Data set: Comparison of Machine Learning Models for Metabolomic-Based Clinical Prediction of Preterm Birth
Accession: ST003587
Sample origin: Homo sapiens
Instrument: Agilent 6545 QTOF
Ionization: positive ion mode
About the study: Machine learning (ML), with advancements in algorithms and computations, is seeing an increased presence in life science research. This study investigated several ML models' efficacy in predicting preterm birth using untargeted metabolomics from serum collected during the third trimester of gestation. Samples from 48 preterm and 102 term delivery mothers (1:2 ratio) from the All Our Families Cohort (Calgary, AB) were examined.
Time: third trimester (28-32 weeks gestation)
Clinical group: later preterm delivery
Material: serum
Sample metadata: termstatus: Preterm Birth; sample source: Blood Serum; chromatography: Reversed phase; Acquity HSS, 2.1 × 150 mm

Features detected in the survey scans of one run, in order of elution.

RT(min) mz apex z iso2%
5.45 163.133 3.0e3 1 -
5.45 247.086 1.1e3 - -
5.45 101.043 9.7e2 - -
5.45 107.070 6.7e2 - -
5.45 145.017 5.3e2 - -
5.46 209.114 1.8e3 - -
5.46 425.299 1.5e3 1 -
5.46 373.182 1.5e3 - -
5.46 221.078 1.0e3 - -
5.46 494.268 5.4e2 - -
5.46 121.557 5.2e2 - -
5.46 493.260 4.2e2 - -
5.47 241.104 1.5e3 - -
5.47 283.114 6.7e2 - -
5.47 223.169 7.7e2 - -
5.47 183.082 4.6e2 - -
5.48 608.376 4.6e2 - -
5.48 109.064 4.6e2 - -
5.49 287.146 2.8e3 1 -
5.49 123.081 1.6e3 - -
5.49 182.190 8.9e2 - -
5.49 213.049 5.5e2 - -
5.49 124.533 4.1e2 - -
5.49 241.203 1.7e3 2 -
5.49 125.095 8.0e2 - -
5.50 343.171 2.3e3 1 -
5.50 180.033 7.0e2 - -
5.50 335.143 6.0e2 - -
5.50 291.180 5.3e2 - -
5.50 160.056 4.5e2 - -
5.51 233.076 2.6e3 - -
5.51 125.541 1.5e3 - -
5.51 235.094 1.0e3 - -
5.51 253.104 8.8e2 - -
5.51 165.067 8.4e2 - -
5.51 227.059 2.6e3 1 -
5.51 171.101 1.4e3 - -
5.51 279.120 1.4e3 - -
5.51 208.086 9.8e2 - -
5.51 214.143 8.6e2 - -
5.51 281.135 7.5e2 - -
5.51 283.049 4.7e2 - -
5.51 95.086 4.7e2 - -
5.52 139.006 1.2e3 - -
5.52 268.084 8.6e2 - -
5.52 309.166 7.8e2 - -
5.52 415.162 6.4e2 - -
5.52 284.057 5.5e2 - -
5.53 567.333 1.1e3 1 -
5.53 291.119 4.9e2 - -
5.54 223.093 1.7e3 - -
5.54 215.127 1.5e3 - -
5.54 233.138 1.0e3 - -
5.54 156.560 9.7e2 - -
5.54 277.102 8.2e2 - -
5.54 299.182 7.5e2 - -
5.54 497.308 5.0e2 - -
5.56 345.187 8.0e2 - -
5.56 375.197 6.0e2 - -
5.56 154.123 5.6e2 - -
5.57 225.146 8.4e2 - -
5.57 309.129 4.3e2 - -
5.58 269.135 2.9e3 1 -
5.58 160.991 2.2e3 - -
5.58 267.119 1.3e3 - -
5.58 208.035 8.6e2 - -
5.58 159.065 4.9e2 - -
5.59 283.151 2.2e3 1 -
5.59 235.154 1.6e3 - -
5.59 239.125 1.5e3 - -
5.59 101.060 1.3e3 - -
5.59 202.017 1.3e3 - -
5.59 197.115 1.2e3 - -
5.59 213.073 6.3e2 - -
5.59 217.989 5.4e2 - -
5.59 137.054 8.5e2 - -
5.62 205.083 2.0e3 - -
5.62 245.174 8.4e2 - -
5.62 86.518 7.4e2 - -
5.62 351.110 6.3e2 - -
5.62 611.359 6.0e2 - -
5.62 377.046 6.0e2 - -
5.63 188.000 1.7e3 - -
5.63 117.091 6.9e2 - -
5.63 99.080 3.0e3 - -
5.63 172.028 2.4e3 - -
5.63 235.092 2.0e3 - -
5.63 161.065 1.2e3 - -
5.63 281.099 9.5e2 - -
5.63 238.141 7.7e2 - -
5.63 208.130 7.2e2 - -
5.63 218.087 6.5e2 - -
5.63 189.089 5.7e2 - -
5.63 201.096 5.3e2 - -
5.63 434.158 4.9e2 - -
5.63 247.088 4.4e2 - -
5.64 191.128 3.0e3 1 -
5.64 217.081 1.4e3 - -
5.64 465.199 1.3e3 1 -
5.64 202.112 7.8e2 - -
5.64 482.189 7.7e2 - -
5.64 419.224 7.6e2 - -
5.64 156.068 6.7e2 - -
5.64 112.991 6.2e2 - -
5.64 307.151 6.2e2 - -
5.64 155.107 4.4e2 - -
5.64 212.098 4.4e2 - -
5.64 156.050 4.3e2 - -
5.64 360.056 4.2e2 - -
5.64 223.048 4.2e2 - -
5.64 211.100 6.4e2 - -
5.64 211.131 4.2e2 - -
5.65 136.056 7.4e2 - -
5.65 71.085 1.2e3 - -
5.65 109.101 6.9e2 - -
5.65 167.116 4.8e2 - -
5.65 303.119 4.3e2 - -
5.66 186.221 1.3e3 - -
5.66 184.206 7.0e2 - -
5.67 273.120 7.2e2 - -
5.67 191.031 5.6e2 - -
5.67 177.088 2.2e3 - -
5.67 122.096 5.5e2 - -
5.68 234.112 1.5e3 - -
5.68 235.130 1.1e3 - -
5.69 123.092 4.4e2 - -
5.70 142.122 4.7e2 - -
5.70 160.957 4.3e2 - -
5.70 181.120 8.5e2 - -
5.70 239.161 8.4e2 - -
5.70 475.206 6.2e2 - -
5.70 220.130 4.9e2 - -
5.72 267.156 7.0e2 - -
5.73 207.159 7.2e2 - -
5.73 199.094 4.4e2 - -
5.73 333.143 1.2e3 - -
5.74 144.982 4.6e2 - -
5.74 280.165 8.2e2 1 -
5.75 263.125 5.8e2 - -
5.75 176.070 4.9e2 - -
5.76 135.117 7.0e2 - -
5.76 253.140 2.5e3 - -
5.76 151.070 1.3e3 - -
5.76 153.128 1.2e3 - -
5.76 227.164 6.9e2 - -
5.76 315.176 6.2e2 - -
5.76 263.185 5.1e2 - -
5.76 101.060 4.1e2 - -
5.77 355.126 4.4e2 - -
5.77 347.137 4.1e2 - -
5.78 90.507 1.2e3 - -
5.78 98.984 9.6e2 - -
5.78 370.144 4.8e2 - -
5.78 142.064 4.6e2 - -
5.78 463.249 6.5e2 - -
5.78 174.091 5.0e2 - -
5.79 310.200 4.1e2 - -
5.79 227.125 4.7e2 - -
5.80 538.326 5.5e2 - -
5.80 91.504 5.4e2 - -
5.80 309.226 4.7e2 - -
5.80 169.086 4.7e2 - -
5.80 332.211 1.9e3 - -
5.80 238.142 5.5e2 - -
5.80 164.071 4.4e2 - -
5.81 309.130 7.1e2 - -
5.81 203.105 6.0e2 - -
5.81 200.128 1.5e3 - -
5.81 327.177 9.0e2 - -
5.81 314.232 8.6e2 - -
5.82 537.323 2.4e3 - -
5.82 241.141 1.8e3 - -
5.82 269.099 1.5e3 - -
5.82 290.044 9.8e2 - -
5.82 217.083 4.4e2 - -
5.83 205.083 1.7e3 - -
5.83 251.088 1.4e3 - -
5.83 274.140 1.3e3 - -
5.83 311.146 2.3e3 1 -
5.84 235.092 2.6e3 - -
5.84 71.085 2.0e3 - -
5.84 246.130 8.7e2 - -
5.84 190.000 8.0e2 - -
5.84 243.941 6.9e2 - -
5.84 343.067 3.0e3 1 -
5.84 212.098 2.8e3 2 -
5.84 281.097 2.7e3 1 -
5.84 337.093 2.3e3 1 22
5.84 223.048 2.2e3 - -
5.84 377.046 1.4e3 - -
5.84 456.140 7.5e2 - -
5.84 550.177 7.5e2 - -
5.84 263.057 5.6e2 - -
5.84 273.071 5.6e2 - -
5.84 231.106 5.1e2 - -
5.84 334.136 5.0e2 - -
5.84 309.160 4.3e2 - -
5.85 202.113 3.0e3 2 -
5.85 107.966 2.9e3 - -
5.85 321.121 2.8e3 1 -
